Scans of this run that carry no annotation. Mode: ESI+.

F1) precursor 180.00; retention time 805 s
# Large (above 30% of base peak)
73.0284

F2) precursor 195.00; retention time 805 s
# Large (above 30% of base peak)
167.0702, 95.0486, 121.0276, 77.0379, 149.0588
# Medium (10-30%)
93.0322
# Small (below 10%)
65.0358, 139.0395, 51.0236, 93.0393, 67.0560, 123.0861, 79.0564, 163.0724, 107.0845, 121.0959

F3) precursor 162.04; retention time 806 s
# Large (above 30% of base peak)
73.0273, 116.0709
# Medium (10-30%)
116.0455, 146.0906, 144.0515, 134.0946, 58.9425
# Small (below 10%)
72.0424, 70.0659, 146.0992, 57.9356, 127.9681, 99.9669, 147.0981, 98.9579

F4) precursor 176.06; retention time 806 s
# Large (above 30% of base peak)
93.8998, 92.9026, 161.1106

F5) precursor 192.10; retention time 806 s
# Large (above 30% of base peak)
116.0499, 120.0819

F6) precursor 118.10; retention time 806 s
# Large (above 30% of base peak)
58.0644, 76.9344
# Medium (10-30%)
72.9378, 59.0737, 61.9278, 59.9279, 59.9313
# Small (below 10%)
71.9259

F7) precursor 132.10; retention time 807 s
# Large (above 30% of base peak)
103.9585, 62.9282, 90.9034
# Medium (10-30%)
61.9272
# Small (below 10%)
55.9327

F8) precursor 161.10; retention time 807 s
# Large (above 30% of base peak)
84.9619, 145.0722, 118.0542
# Medium (10-30%)
91.0535, 117.0724
# Small (below 10%)
56.9635

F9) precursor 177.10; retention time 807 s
# Large (above 30% of base peak)
135.9295, 149.0262, 177.0963, 94.9000
# Medium (10-30%)
59.9291, 65.0405, 79.0527, 128.9624, 67.0582, 57.9341

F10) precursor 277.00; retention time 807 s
# Large (above 30% of base peak)
206.9633, 131.0765, 129.8850, 121.1041, 235.1785, 84.9573, 161.1348, 123.1162
# Medium (10-30%)
87.0451

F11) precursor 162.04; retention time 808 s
# Large (above 30% of base peak)
73.0275, 116.0698
# Medium (10-30%)
146.0959, 70.0680, 120.9505
# Small (below 10%)
85.9380, 147.1068, 72.0425, 99.9687, 144.0676, 57.9361, 58.9419

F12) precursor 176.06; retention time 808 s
# Large (above 30% of base peak)
146.0985, 161.1197
# Medium (10-30%)
92.9048

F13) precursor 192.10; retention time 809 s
# Large (above 30% of base peak)
146.0976, 105.0655, 73.0280
# Medium (10-30%)
150.0964

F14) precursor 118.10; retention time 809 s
# Large (above 30% of base peak)
58.0652
# Medium (10-30%)
59.9322, 72.9346, 76.9335, 59.0718, 57.9349
# Small (below 10%)
59.0780, 59.9221, 74.0587, 56.0474

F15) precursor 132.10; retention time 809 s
# Large (above 30% of base peak)
62.9281
# Medium (10-30%)
103.9535, 90.9035, 61.9271, 102.9544
# Small (below 10%)
63.9253

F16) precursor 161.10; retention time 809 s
# Large (above 30% of base peak)
91.0509, 79.0524, 133.0618, 105.0742
# Medium (10-30%)
77.0411

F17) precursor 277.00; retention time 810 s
# Large (above 30% of base peak)
165.0592, 149.0891
# Medium (10-30%)
199.0311

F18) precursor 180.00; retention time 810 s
# Large (above 30% of base peak)
180.1772

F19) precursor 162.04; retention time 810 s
# Large (above 30% of base peak)
73.0270, 116.0730
# Medium (10-30%)
70.0635, 147.1076, 120.0859
# Small (below 10%)
72.0511, 98.9609, 57.9324

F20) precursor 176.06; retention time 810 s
# Large (above 30% of base peak)
57.9383, 145.0893

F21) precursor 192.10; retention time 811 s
# Large (above 30% of base peak)
192.1417, 192.1839, 192.1500
# Medium (10-30%)
192.1721

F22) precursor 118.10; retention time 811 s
# Large (above 30% of base peak)
58.0648
# Medium (10-30%)
89.9325, 59.9294, 76.9325, 61.9276, 71.9292
# Small (below 10%)
72.9351, 59.0697, 55.9332, 72.0441, 98.9609, 72.9407

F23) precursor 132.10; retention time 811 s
# Large (above 30% of base peak)
62.9282, 62.9366, 103.9584
# Medium (10-30%)
72.9407, 90.8995, 90.9325
# Small (below 10%)
61.9285

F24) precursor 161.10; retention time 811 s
# Large (above 30% of base peak)
133.0616, 115.0527
# Medium (10-30%)
146.0845, 119.0810, 105.0691, 57.9321
# Small (below 10%)
133.1065, 128.0537, 91.9414

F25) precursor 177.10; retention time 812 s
# Large (above 30% of base peak)
135.9228, 135.9310, 94.9039, 121.0295, 100.9599, 149.0190, 135.0822, 135.1109, 94.8936, 93.0301
# Medium (10-30%)
72.9340, 103.0598, 57.9378
# Small (below 10%)
59.9321

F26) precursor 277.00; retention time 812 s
# Large (above 30% of base peak)
165.0536, 221.1155, 203.1005, 147.0409
# Medium (10-30%)
221.1247, 57.0671
# Small (below 10%)
79.0575, 217.8623

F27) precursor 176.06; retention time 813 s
# Large (above 30% of base peak)
92.9043, 57.9346, 160.1116, 93.8960

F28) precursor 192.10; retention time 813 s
# Large (above 30% of base peak)
119.0472, 109.0650, 79.0538
# Medium (10-30%)
133.9616

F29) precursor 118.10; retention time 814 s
# Large (above 30% of base peak)
58.0652, 59.0725, 59.9305
# Medium (10-30%)
72.9373
# Small (below 10%)
76.9270, 76.9344, 61.9274, 71.9304

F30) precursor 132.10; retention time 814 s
# Large (above 30% of base peak)
62.9290
# Medium (10-30%)
90.9014, 61.9300, 55.9366
# Small (below 10%)
63.9277, 73.9358, 103.9538

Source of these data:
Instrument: ABI Sciex 5600 TripleTOF
Study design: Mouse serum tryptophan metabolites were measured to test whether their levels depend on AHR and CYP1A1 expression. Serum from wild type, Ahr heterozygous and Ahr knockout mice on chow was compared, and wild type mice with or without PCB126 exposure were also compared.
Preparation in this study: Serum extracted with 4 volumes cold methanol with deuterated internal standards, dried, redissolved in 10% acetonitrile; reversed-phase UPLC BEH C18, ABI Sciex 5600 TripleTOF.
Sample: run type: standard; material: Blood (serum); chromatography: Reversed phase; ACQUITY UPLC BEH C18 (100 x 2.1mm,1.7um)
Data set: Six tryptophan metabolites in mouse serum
